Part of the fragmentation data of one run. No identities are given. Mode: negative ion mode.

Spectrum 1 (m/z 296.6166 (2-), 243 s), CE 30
m/z intensité
296.6154 1.00
96.9599 0.05
496.2728 0.03
495.2588 0.01
497.2803 0.01

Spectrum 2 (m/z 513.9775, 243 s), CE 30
m/z intensité
57.1436 1.00

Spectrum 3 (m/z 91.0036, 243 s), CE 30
m/z intensité
44.9981 1.00

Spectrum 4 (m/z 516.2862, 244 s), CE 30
m/z intensité
516.2854 1.00
57.4773 0.17
57.3662 0.03
83.0775 0.01

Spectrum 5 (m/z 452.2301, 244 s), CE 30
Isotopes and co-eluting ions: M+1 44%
m/z intensité
124.0071 1.00
452.2300 0.70
308.1164 0.58
236.0956 0.39
166.0175 0.12
434.2227 0.07
96.9599 0.05
80.9651 0.04
278.1059 0.02

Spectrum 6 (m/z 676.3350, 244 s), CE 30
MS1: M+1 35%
m/z intensité
676.3334 1.00
603.1704 0.02
641.1449 0.02
604.1734 0.02
605.1685 0.01
640.1507 0.01
639.1469 0.01

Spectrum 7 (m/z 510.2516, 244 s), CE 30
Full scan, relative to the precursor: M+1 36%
m/z intensité
510.2509 1.00
193.0349 0.01

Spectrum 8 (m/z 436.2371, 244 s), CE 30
m/z intensité
436.2363 1.00
80.9650 0.04
336.1482 0.03
82.9609 0.01
357.1344 0.01
152.9957 0.01
79.9573 0.01
252.1591 0.01
306.1384 0.01
278.1055 0.01

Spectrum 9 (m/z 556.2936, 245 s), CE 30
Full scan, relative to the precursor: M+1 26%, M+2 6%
m/z intensité
556.2922 1.00
496.2731 0.01

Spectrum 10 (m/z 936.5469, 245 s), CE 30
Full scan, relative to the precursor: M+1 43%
m/z intensité
514.2821 1.00
512.2675 0.73
513.2711 0.14
515.2858 0.08

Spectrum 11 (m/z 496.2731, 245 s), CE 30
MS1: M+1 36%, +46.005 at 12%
m/z intensité
496.2718 1.00
152.9957 0.01

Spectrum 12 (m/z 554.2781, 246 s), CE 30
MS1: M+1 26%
m/z intensité
554.2770 1.00
494.2574 0.01
446.3266 0.01

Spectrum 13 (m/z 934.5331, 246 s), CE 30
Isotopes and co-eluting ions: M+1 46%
m/z intensité
512.2668 1.00
513.2703 0.06
514.2817 0.03

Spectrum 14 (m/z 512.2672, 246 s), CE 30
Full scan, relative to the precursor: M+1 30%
m/z intensité
512.2669 1.00
56.9196 0.04
56.9157 0.01

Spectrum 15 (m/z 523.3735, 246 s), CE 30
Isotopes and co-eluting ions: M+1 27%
m/z intensité
152.9955 1.00
437.2663 0.50
444.1077 0.32
78.9589 0.12
477.3680 0.06
171.0060 0.04
505.3173 0.03
96.9601 0.02

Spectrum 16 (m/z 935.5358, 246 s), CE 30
m/z intensité
512.2673 1.00
513.2703 0.45
514.2809 0.13

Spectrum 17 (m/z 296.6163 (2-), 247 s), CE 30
m/z intensité
296.6155 1.00
96.9599 0.04
496.2717 0.02
495.2616 0.01

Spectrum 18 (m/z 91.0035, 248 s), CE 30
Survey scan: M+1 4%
m/z intensité
44.9981 1.00

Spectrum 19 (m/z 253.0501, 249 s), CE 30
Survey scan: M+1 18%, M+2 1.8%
m/z intensité
253.0498 1.00
253.1192 0.01
253.1051 0.01
252.9802 0.01

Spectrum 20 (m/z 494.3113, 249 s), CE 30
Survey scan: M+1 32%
m/z intensité
494.3182 1.00
464.3007 0.21
54.9245 0.05
104.0351 0.04
432.3110 0.04
446.2907 0.02
74.0247 0.01
54.9186 0.01
420.3110 0.01
465.3036 0.01
54.9209 0.01
301.1189 0.01

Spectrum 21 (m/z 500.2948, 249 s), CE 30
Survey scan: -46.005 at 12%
m/z intensité
110.0721 1.00
80.9650 0.82

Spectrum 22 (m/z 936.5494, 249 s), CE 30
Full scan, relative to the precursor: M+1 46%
m/z intensité
512.2671 1.00
513.2704 0.06
514.2815 0.03

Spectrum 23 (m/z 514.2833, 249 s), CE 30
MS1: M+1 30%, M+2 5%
m/z intensité
514.2811 1.00
513.2712 0.04
514.0796 0.01
514.4833 0.01
514.4426 0.01

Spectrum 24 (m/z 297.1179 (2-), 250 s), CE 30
m/z intensité
297.1183 1.00
96.9600 0.09
496.2735 0.07
497.2776 0.03

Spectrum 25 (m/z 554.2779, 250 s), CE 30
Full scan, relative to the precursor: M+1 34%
m/z intensité
554.2780 1.00
494.2556 0.01
61.9883 0.01

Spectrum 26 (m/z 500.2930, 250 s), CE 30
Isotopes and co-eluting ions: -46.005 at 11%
m/z intensité
500.2865 1.00
80.9650 0.01
328.2208 0.01
288.1129 0.01
327.2156 0.01

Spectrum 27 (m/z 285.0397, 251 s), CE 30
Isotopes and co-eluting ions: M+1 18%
m/z intensité
285.0394 1.00
257.0447 0.01

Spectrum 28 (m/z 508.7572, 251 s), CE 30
m/z intensité
297.1180 1.00
296.1102 0.20
464.3010 0.17
465.3042 0.04
280.2359 0.04
96.9599 0.02
296.7034 0.02
327.2172 0.02
132.0300 0.02

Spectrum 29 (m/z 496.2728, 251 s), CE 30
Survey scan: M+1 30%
m/z intensité
496.2715 1.00
495.3290 0.01
496.4638 0.01
496.0797 0.01

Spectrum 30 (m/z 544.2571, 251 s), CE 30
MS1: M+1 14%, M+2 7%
m/z intensité
544.2633 1.00
464.3005 0.16
96.9599 0.01
297.1177 0.01
465.3047 0.01

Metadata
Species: Mus musculus
Acquired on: Thermo Orbitrap Exploris 120
Preparation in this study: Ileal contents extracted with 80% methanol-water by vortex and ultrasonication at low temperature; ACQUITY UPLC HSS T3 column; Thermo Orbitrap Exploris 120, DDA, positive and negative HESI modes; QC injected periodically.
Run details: treatment: sodium fluoride (gavage); extract: 80% methanol-water; dose: 24 mg/kg; material: ileal contents; strain: C57BL/6J; time: 8 weeks
Dataset: High fluoride exposure disrupts the intestinal microbiota and induces intestinal barrier damage
